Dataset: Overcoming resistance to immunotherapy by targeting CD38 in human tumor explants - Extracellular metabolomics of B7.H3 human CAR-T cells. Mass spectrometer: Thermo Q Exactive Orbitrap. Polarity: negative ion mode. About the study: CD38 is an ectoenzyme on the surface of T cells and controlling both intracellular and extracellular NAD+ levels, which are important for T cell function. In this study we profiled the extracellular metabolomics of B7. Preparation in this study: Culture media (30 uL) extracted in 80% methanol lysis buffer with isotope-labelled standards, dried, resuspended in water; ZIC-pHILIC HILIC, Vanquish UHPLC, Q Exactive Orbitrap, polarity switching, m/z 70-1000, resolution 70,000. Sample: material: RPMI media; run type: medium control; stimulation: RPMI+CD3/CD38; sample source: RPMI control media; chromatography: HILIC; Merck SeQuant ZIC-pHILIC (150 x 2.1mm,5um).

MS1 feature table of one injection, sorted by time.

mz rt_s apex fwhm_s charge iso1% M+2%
275.088 447 3.1e5 13 - - -
390.036 447 2.9e5 7 - - -
131.036 448 2.8e6 6 - - -
172.958 448 2.5e6 33 - - -
148.051 448 1.8e6 7 - - -
121.051 448 1.7e6 5 - - -
166.054 448 1.7e6 74 - - -
279.059 448 1.7e6 6 - - -
307.112 448 1.6e6 8 - - -
100.985 448 1.4e6 40 - - -
133.051 448 1.1e6 3 - - -
128.031 448 1.0e6 6 - - -
190.009 448 1.0e6 6 - - -
145.051 448 9.4e5 5 - - -
232.924 448 9.4e5 7 - - -
109.040 448 9.1e5 10 - - -
203.082 448 8.5e5 5 - - -
163.062 448 7.4e5 7 - - -
157.051 448 7.3e5 8 - - -
160.062 448 7.0e5 5 - - -
149.046 448 6.8e5 6 - - -
106.041 448 5.7e5 7 - - -
202.073 448 5.7e5 8 - - -
166.062 448 5.4e5 5 - - -
191.057 448 5.3e5 7 - - -
173.045 448 4.5e5 6 - - -
301.042 448 4.3e5 7 - - -
80.012 448 4.2e5 41 - - -
124.051 448 3.9e5 6 - - -
142.051 448 3.9e5 21 - - -
167.046 448 3.7e5 6 - - -
172.062 448 3.5e5 6 - - -
184.062 448 3.2e5 6 - - -
181.061 448 3.1e5 15 - - -
141.067 448 3.0e5 26 - - -
187.108 449 5.2e5 11 - - -
460.077 449 3.1e5 13 - - -
295.995 449 2.8e5 13 - - -
351.074 450 1.7e6 10 1 12 -
461.074 450 1.3e6 15 1 21 -
371.974 450 9.6e5 14 - - -
390.981 450 3.3e5 13 - - -
255.062 451 1.6e6 16 - - -
359.062 451 7.2e5 29 - - -
110.036 451 2.8e5 9 - - -
350.078 452 4.4e5 10 - - -
242.041 452 3.3e5 16 - - -
249.061 454 1.7e6 25 1 16 -
265.056 454 1.4e6 14 - - -
333.012 454 6.3e5 10 - - -
340.052 454 4.9e5 16 - - -
159.030 454 4.2e5 13 - - -
240.051 454 4.1e5 13 - - -
469.083 454 3.8e5 20 - - -
286.555 454 3.7e5 16 - - -
201.004 454 3.7e5 13 - - -
294.179 454 3.6e5 55 - - -
465.105 454 3.5e5 9 - - -
169.098 454 3.0e5 39 - - -
420.119 455 1.4e6 8 - - -
141.019 455 1.2e6 17 - - -
287.040 455 8.8e5 15 - - -
255.034 455 8.2e5 11 - - -
530.119 455 7.7e5 9 - - -
169.014 455 6.5e5 14 - - -
311.115 455 6.0e5 7 - - -
201.088 455 5.7e5 24 - - -
575.108 455 5.4e5 16 - - -
198.954 455 5.3e5 31 - - -
405.104 455 4.6e5 13 - - -
391.154 455 4.3e5 10 - - -
285.072 455 4.2e5 24 - - -
349.077 455 3.9e5 29 - - -
123.902 455 3.8e5 49 - - -
177.057 455 3.5e5 11 - - -
531.115 456 2.3e6 11 1 25 -
259.045 456 2.0e6 18 - - -
300.039 456 1.2e6 48 - - -
393.149 456 8.6e5 9 - - -
442.016 456 8.2e5 11 - - -
185.056 456 7.5e5 11 - - -
361.140 456 6.0e5 8 - - -
132.030 456 3.7e5 16 - - -
332.135 456 3.6e5 10 - - -
162.056 456 3.6e5 15 - - -
143.107 456 3.0e5 74 - - -
534.145 456 2.8e5 10 - - -
163.040 457 1.8e6 11 1 12 -
354.031 457 1.5e6 10 1 17 -
364.039 457 1.2e6 11 - - -
286.053 457 1.1e6 21 - - -
252.087 457 1.1e6 16 1 24 -
119.050 457 1.1e6 11 - - -
399.096 457 1.0e6 10 1 24 -
260.053 457 8.8e5 11 - - -
287.058 457 8.1e5 22 - - -
153.019 457 7.8e5 15 - - -
257.030 457 6.7e5 41 - - -
218.022 457 6.0e5 15 - - -
586.179 457 5.8e5 8 - - -
181.063 457 5.4e5 12 - - -
291.072 457 4.9e5 15 - - -
183.029 457 4.3e5 16 - - -
464.118 457 4.0e5 11 - - -
339.110 457 4.0e5 8 - - -
440.119 457 3.2e5 7 - - -
290.088 457 2.9e5 25 - - -
573.115 458 2.7e6 17 1 26 -
264.077 458 1.6e6 8 - - -
243.050 458 1.4e6 13 - - -
237.124 458 1.0e6 66 1 14 -
453.088 458 8.0e5 17 - - -
189.090 458 8.0e5 13 - - -
261.072 458 4.1e5 21 - - -
212.075 458 3.6e5 16 - - -
178.051 458 3.5e5 22 - - -
232.063 458 2.8e5 17 - - -
168.078 459 2.2e6 13 - - -
207.996 459 6.5e5 10 - - -
285.974 459 4.9e5 10 - - -
352.088 459 4.6e5 33 1 30 -
283.057 459 3.4e5 17 - - -
301.067 459 3.4e5 32 - - -
303.984 459 3.0e5 12 - - -
287.969 459 2.7e5 10 - - -
233.047 460 2.6e6 10 1 8 -
208.993 460 2.5e6 12 - - -
286.970 460 2.4e6 12 - - -
374.077 460 1.6e6 12 - - -
218.035 460 1.6e6 12 - - -
304.980 460 1.1e6 12 - - -
170.046 460 6.7e5 20 - - -
232.050 460 6.2e5 8 - - -
476.104 460 4.9e5 13 - - -
258.921 460 3.7e5 24 - - -
364.948 460 3.4e5 10 - - -
391.069 460 2.9e5 12 - - -
345.083 460 2.7e5 24 - - -
278.068 462 7.4e5 10 - - -
305.032 462 7.3e5 18 - - -
249.042 462 3.8e5 17 - - -
131.036 463 1.5e6 3 - - -
215.067 463 7.6e5 30 - - -
331.091 463 6.7e5 5 - - -
139.051 463 3.8e5 15 - - -
393.092 464 6.0e5 9 - - -
106.022 464 5.2e5 22 - - -
135.045 465 1.9e6 47 1 9 -
142.014 465 1.3e6 31 - - -
328.048 465 3.3e5 10 - - -
304.048 466 1.3e6 12 - - -
303.035 466 1.0e6 38 1 17 -
406.062 466 5.4e5 16 - - -
364.001 466 4.7e5 13 - - -
405.080 466 4.2e5 12 - - -
460.090 466 4.1e5 12 - - -
387.056 466 3.7e5 32 - - -
224.002 466 3.4e5 12 - - -
371.987 466 3.0e5 13 - - -
533.161 466 2.9e5 16 - - -
294.009 467 4.4e5 10 - - -
364.052 467 2.9e5 26 - - -
303.051 470 4.3e5 12 - - -
153.019 470 4.1e5 44 - - -
438.093 470 3.9e5 18 - - -
132.056 471 2.6e6 8 - - -
148.051 471 2.5e6 5 - - -
122.036 471 2.0e6 8 - - -
150.017 471 1.9e6 7 - - -
121.052 471 1.7e6 6 - - -
171.067 471 1.7e6 8 - - -
175.062 471 1.5e6 7 - - -
157.052 471 1.4e6 8 - - -
136.051 471 1.3e6 8 - - -
134.036 471 1.3e6 8 - - -
159.067 471 1.2e6 6 - - -
203.037 471 1.2e6 7 - - -
189.078 471 1.1e6 5 - - -
108.020 471 1.1e6 8 - - -
135.056 471 1.1e6 6 - - -
109.040 471 1.0e6 7 - - -
187.062 471 9.9e5 8 - - -
147.067 471 9.8e5 8 - - -
151.026 471 9.5e5 7 - - -
106.041 471 9.3e5 8 - - -
203.082 471 7.7e5 8 - - -
214.073 471 7.5e5 8 - - -
228.088 471 7.5e5 8 - - -
166.062 471 7.3e5 8 - - -
198.078 471 7.2e5 8 - - -
150.067 471 7.0e5 7 - - -
137.035 471 7.0e5 6 - - -
121.040 471 6.9e5 7 - - -
192.066 471 6.7e5 8 - - -
216.088 471 5.9e5 7 - - -
150.031 471 5.7e5 8 - - -
200.057 471 5.6e5 8 - - -
125.035 471 5.2e5 8 - - -
188.057 471 5.2e5 9 - - -
178.062 471 5.1e5 8 - - -
